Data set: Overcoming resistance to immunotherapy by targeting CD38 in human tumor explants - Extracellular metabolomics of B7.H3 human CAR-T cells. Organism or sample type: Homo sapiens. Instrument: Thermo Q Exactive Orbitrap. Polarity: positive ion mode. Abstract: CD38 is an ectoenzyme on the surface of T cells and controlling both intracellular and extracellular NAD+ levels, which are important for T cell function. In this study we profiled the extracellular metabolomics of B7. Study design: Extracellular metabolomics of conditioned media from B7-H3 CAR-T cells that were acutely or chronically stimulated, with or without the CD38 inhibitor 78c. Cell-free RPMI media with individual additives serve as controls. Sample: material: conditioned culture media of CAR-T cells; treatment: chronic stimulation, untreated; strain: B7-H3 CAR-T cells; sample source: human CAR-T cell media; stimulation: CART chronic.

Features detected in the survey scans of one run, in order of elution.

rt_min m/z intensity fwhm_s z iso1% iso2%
18.00 900.768 5.8e5 9 - - -
18.00 842.712 4.1e5 8 - - -
18.02 546.804 1.6e6 11 - - -
18.02 586.822 1.5e6 11 - - -
18.02 630.785 1.5e6 8 - - -
18.02 692.785 1.4e6 9 - - -
18.02 798.750 7.9e5 8 - - -
18.02 144.921 7.2e5 7 - - -
18.02 820.732 7.1e5 9 - - -
18.02 776.767 5.2e5 8 - - -
18.02 860.749 4.1e5 7 - - -
18.04 568.785 3.3e6 9 1 9 9
18.04 440.839 3.0e6 11 1 6 7
18.04 524.822 2.2e6 9 - - -
18.04 480.857 1.9e6 11 - - -
18.04 608.777 1.7e6 9 - - -
18.04 608.803 1.6e6 9 - - -
18.04 330.877 1.5e6 13 - - -
18.04 564.840 1.4e6 11 - - -
18.04 436.841 1.2e6 10 - - -
18.04 652.767 1.2e6 10 - - -
18.04 648.822 1.1e6 11 - - -
18.04 374.867 1.1e6 11 - - -
18.04 732.804 1.1e6 10 - - -
18.04 714.767 1.0e6 10 - - -
18.04 690.722 5.2e5 9 - - -
18.04 752.723 4.4e5 8 - - -
18.04 710.821 4.0e5 8 - - -
18.04 796.687 3.6e5 8 - - -
18.04 984.749 3.6e5 7 - - -
18.06 478.795 3.6e6 10 1 7 15
18.06 224.913 3.4e6 14 - - -
18.06 502.839 2.2e6 11 - - -
18.06 518.787 2.0e6 10 - - -
18.06 584.759 1.5e6 10 - - -
18.06 542.858 1.5e6 10 - - -
18.06 686.777 8.7e5 10 - - -
18.06 664.796 7.7e5 12 - - -
18.06 646.760 7.6e5 9 - - -
18.06 730.741 7.1e5 7 - - -
18.06 624.750 6.0e5 9 - - -
18.06 668.741 5.5e5 10 - - -
18.06 814.724 4.3e5 7 - - -
18.08 94.930 2.9e6 6 - - -
18.08 268.902 2.8e6 11 - - -
18.08 540.796 1.1e6 10 - - -
18.08 228.910 9.9e5 15 - - -
18.08 708.760 7.2e5 10 - - -
18.08 770.759 5.4e5 9 - - -
18.08 832.759 3.9e5 9 - - -
18.08 854.741 3.8e5 9 - - -
18.10 350.848 2.5e6 13 - - -
18.10 456.813 1.7e6 10 - - -
18.10 312.892 1.5e6 14 - - -
18.10 496.832 1.2e6 10 - - -
18.10 396.875 1.1e6 11 - - -
18.10 518.813 1.0e6 10 - - -
18.10 414.821 8.7e5 12 - - -
18.10 580.814 8.4e5 10 - - -
18.10 602.796 8.0e5 10 - - -
18.10 624.777 7.6e5 11 - - -
18.10 748.776 5.7e5 11 - - -
18.12 434.831 1.8e6 12 - - -
18.12 558.832 9.4e5 12 - - -
18.12 562.777 8.9e5 10 - - -
18.12 412.848 6.2e5 13 - - -
18.12 702.752 5.7e5 8 - - -
18.12 680.769 5.2e5 12 - - -
18.12 352.846 4.8e5 12 - - -
18.12 640.751 4.7e5 9 - - -
18.14 388.804 3.7e6 13 1 4 21
18.14 428.797 2.9e6 10 1 5 22
18.14 494.769 2.2e6 10 - - -
18.14 145.931 1.6e6 14 - - -
18.14 144.923 1.2e6 8 - - -
18.14 534.762 9.8e5 9 - - -
18.14 146.932 9.4e5 12 - - -
18.14 600.733 8.2e5 10 - - -
18.14 472.787 8.0e5 12 - - -
18.14 240.886 6.9e5 13 - - -
18.14 662.734 5.8e5 7 - - -
18.14 578.752 5.7e5 10 - - -
18.14 534.787 5.6e5 10 - - -
18.14 346.851 5.3e5 13 - - -
18.14 618.769 4.9e5 10 - - -
18.14 556.769 4.8e5 12 - - -
18.14 684.713 4.4e5 8 - - -
18.14 160.894 4.1e5 7 - - -
18.14 496.767 4.1e5 12 - - -
18.14 616.706 4.0e5 15 - - -
18.14 144.935 3.9e5 14 - - -
18.14 724.734 3.6e5 8 - - -
18.15 366.822 1.2e6 14 - - -
18.15 284.876 9.3e5 14 - - -
18.15 80.954 8.7e5 18 - - -
18.15 328.866 8.2e5 15 - - -
18.15 574.806 4.6e5 14 - - -
18.15 244.884 4.6e5 15 - - -
18.15 550.735 4.2e5 12 - - -
18.17 450.805 9.0e5 14 - - -
18.17 512.806 5.2e5 15 - - -
18.17 596.788 4.7e5 12 - - -
18.17 488.761 4.3e5 14 - - -
18.19 510.743 8.8e5 14 - - -
18.19 466.779 5.2e5 14 - - -
18.19 406.776 3.8e5 13 - - -
18.21 338.806 1.5e6 16 - - -
18.21 404.778 1.2e6 16 - - -
18.21 444.771 8.6e5 14 - - -
18.21 300.812 5.8e5 15 - - -
18.21 340.804 4.1e5 15 - - -
18.23 178.874 2.4e6 17 - - -
18.23 216.868 2.2e6 16 - - -
18.23 382.796 6.8e5 15 - - -
18.23 428.822 4.4e5 15 - - -
18.25 526.717 3.8e5 21 - - -
18.27 96.928 9.9e5 20 - - -
18.27 218.866 4.3e5 16 - - -
18.29 298.814 1.8e6 15 - - -
18.35 250.051 2.3e6 34 - - -
18.37 210.089 5.3e5 34 - - -
18.53 360.170 1.1e6 29 2 34 -
18.58 544.248 4.3e5 46 - - -
18.67 125.071 5.4e5 118 - - -
18.67 146.154 3.8e5 110 - - -
18.68 124.087 3.6e6 5 - - -
18.68 130.159 3.4e6 68 1 8 -
18.68 128.071 2.7e6 104 - - -
18.68 340.882 2.2e6 5 - - -
18.68 202.217 2.0e6 121 1 11 -
18.68 380.875 1.5e6 5 - - -
18.68 356.856 1.5e6 8 - - -
18.68 396.849 9.9e5 6 - - -
18.68 446.847 9.4e5 5 - - -
18.68 200.201 8.1e5 118 1 13 -
18.68 462.821 6.9e5 5 - - -
18.68 424.865 4.3e5 5 - - -
18.68 318.900 4.1e5 5 - - -
18.68 208.939 3.9e5 5 - - -
18.68 402.883 3.7e5 5 - - -
18.68 149.071 3.7e5 52 - - -
18.68 502.814 3.7e5 5 - - -
18.68 144.139 3.6e5 114 - - -
18.90 88.076 8.8e5 49 - - -
18.90 228.196 5.0e5 105 - - -
18.90 128.107 4.0e5 108 - - -
18.94 124.087 3.8e6 5 - - -
18.98 263.146 2.9e6 82 1 9 -
18.98 162.076 1.1e6 115 - - -
18.98 337.172 1.1e6 5 - - -
18.98 130.050 1.0e6 5 - - -
19.12 290.124 1.9e6 45 1 15 -
19.12 176.092 1.2e6 39 - - -
19.12 176.123 5.1e5 86 - - -
19.12 327.651 3.9e5 38 2 37 -
19.14 234.077 2.0e6 39 - - -
19.14 685.282 1.4e6 31 1 29 -
19.14 600.285 7.8e5 45 1 26 -
19.18 149.024 6.2e5 121 - - -
19.20 510.199 3.6e5 31 1 23 -
19.26 448.689 4.9e5 26 2 45 -
19.30 83.061 2.8e6 5 1 4 -
19.30 88.076 1.5e6 39 1 4 -
19.30 74.097 1.1e6 82 - - -
19.30 81.045 4.0e5 5 - - -
19.30 74.060 3.7e5 112 - - -
19.34 213.099 1.1e6 63 - - -
19.50 274.910 3.1e6 5 - - -
19.50 234.918 3.0e6 5 - - -
19.50 340.882 1.6e6 5 - - -
19.50 380.875 1.1e6 5 - - -
19.50 290.884 8.5e5 5 - - -
19.50 446.847 7.4e5 7 - - -
19.50 202.180 6.0e5 116 1 13 -
19.50 272.113 5.8e5 110 1 14 -
19.50 356.856 5.2e5 5 - - -
19.54 123.041 1.4e6 76 - - -
19.54 126.055 8.0e5 115 - - -
19.56 222.109 1.8e6 18 1 8 -
19.56 116.071 5.6e5 116 - - -
19.56 144.982 3.8e5 82 - - -
19.56 296.926 3.6e5 42 - - -
19.60 124.087 2.4e6 5 - - -
19.60 147.077 1.4e6 5 - - -
19.62 130.050 7.5e5 8 - - -
19.66 123.040 1.4e6 6 1 5 -
19.66 83.060 8.2e5 6 1 8 -
19.66 144.066 7.0e5 121 - - -
19.70 124.087 2.4e6 5 - - -
19.90 152.048 6.2e5 107 - - -
19.90 119.040 4.7e5 24 - - -
19.92 300.645 2.0e6 63 2 25 -
19.92 143.040 1.6e6 24 - - -
19.92 156.077 1.5e6 63 - - -
19.92 222.128 8.0e5 18 - - -
19.92 214.091 6.7e5 63 1 10 -
19.92 194.085 5.8e5 18 - - -
19.92 190.108 4.9e5 63 - - -
19.92 194.118 3.8e5 24 - - -
19.96 147.077 1.2e6 5 - - -
